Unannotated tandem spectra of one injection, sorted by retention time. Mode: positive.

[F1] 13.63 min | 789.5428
(789.548,100) (279.087,26) (729.527,15) (617.398,14) (786.587,14) (677.418,13) (297.097,10) (207.102,10) (505.275,10) (787.586,9) (730.533,7) (235.095,7) (618.410,7) (261.075,6)

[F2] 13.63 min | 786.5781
(279.086,100) (786.585,67) (677.418,57) (729.527,44) (730.528,41) (617.401,40) (207.103,38) (297.097,30) (233.080,27) (235.096,26) (505.281,24) (678.424,24) (618.399,23) (353.158,18)

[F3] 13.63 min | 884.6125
(591.261,100) (609.271,64) (592.263,35) (531.240,27) (610.274,23) (559.234,22) (549.248,21) (608.264,19) (532.244,12) (869.558,11) (548.241,8) (560.237,8) (884.624,6) (503.241,6)

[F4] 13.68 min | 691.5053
(691.512,100) (689.498,40) (579.388,17) (577.365,10) (465.245,9) (580.391,9) (467.263,9) (578.368,8) (688.525,5) (325.318,5) (688.592,5) (466.260,5) (374.270,5) (635.438,5)

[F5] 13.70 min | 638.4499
(382.215,100) (383.216,39) (384.215,35) (385.218,10) (109.102,5) (636.473,5) (137.100,5) (133.104,5) (169.120,5) (105.068,4) (635.551,4) (161.100,4) (131.070,4) (154.123,4)

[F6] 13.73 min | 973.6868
(973.695,100) (971.688,21) (351.110,15) (913.677,14) (970.652,14) (970.731,13) (418.180,8) (971.578,8) (261.112,7) (501.327,7) (697.322,7) (333.110,7) (861.561,6) (217.150,6)

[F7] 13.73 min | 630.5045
(374.270,100) (375.270,36) (253.167,32) (392.319,11) (360.251,10) (628.545,10) (388.287,9) (258.185,8) (627.300,8) (374.207,8) (627.254,7) (240.158,6) (372.230,6) (350.193,6)

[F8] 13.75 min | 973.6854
(973.690,100) (351.105,28) (971.695,26) (970.705,21) (970.655,13) (289.105,7) (913.681,7) (914.688,7) (243.098,7) (333.099,6) (861.555,6) (915.674,6) (651.281,6) (801.543,5)

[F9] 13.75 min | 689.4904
(689.495,100) (577.368,32) (465.243,24) (687.537,13) (466.244,13) (442.288,11) (686.545,10) (228.153,9) (579.385,8) (578.374,8) (641.515,8) (686.590,8) (151.079,7) (174.078,7)

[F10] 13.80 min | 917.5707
(917.577,100) (551.263,73) (552.272,47) (639.277,21) (621.268,13) (640.280,12) (641.282,12) (579.260,12) (553.271,9) (643.236,9) (146.118,9) (638.268,9) (915.697,9) (607.246,8)

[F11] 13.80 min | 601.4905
(601.492,100) (582.524,11) (599.409,11) (599.461,11) (598.487,10) (374.273,10) (328.234,9) (168.061,7) (362.389,7) (78.912,6) (256.184,6) (309.235,6) (599.275,5) (599.338,5)

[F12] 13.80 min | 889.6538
(887.654,100) (887.568,54) (591.263,32) (609.269,28) (886.544,28) (886.621,26) (592.260,23) (611.283,19) (885.599,17) (531.241,17) (549.251,14) (608.258,11) (551.258,10) (869.545,10)

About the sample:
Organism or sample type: Cyanobacteria
Instrument: maXis
Preparation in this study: Crude extracts of field-collected cyanobacteria analysed by LC-MS/MS on a Bruker maXis instrument.
This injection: material: field-collected marine cyanobacteria crude extract; method: maXis LC-MS/MS
Dataset: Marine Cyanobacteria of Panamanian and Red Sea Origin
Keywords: cyanobacteria
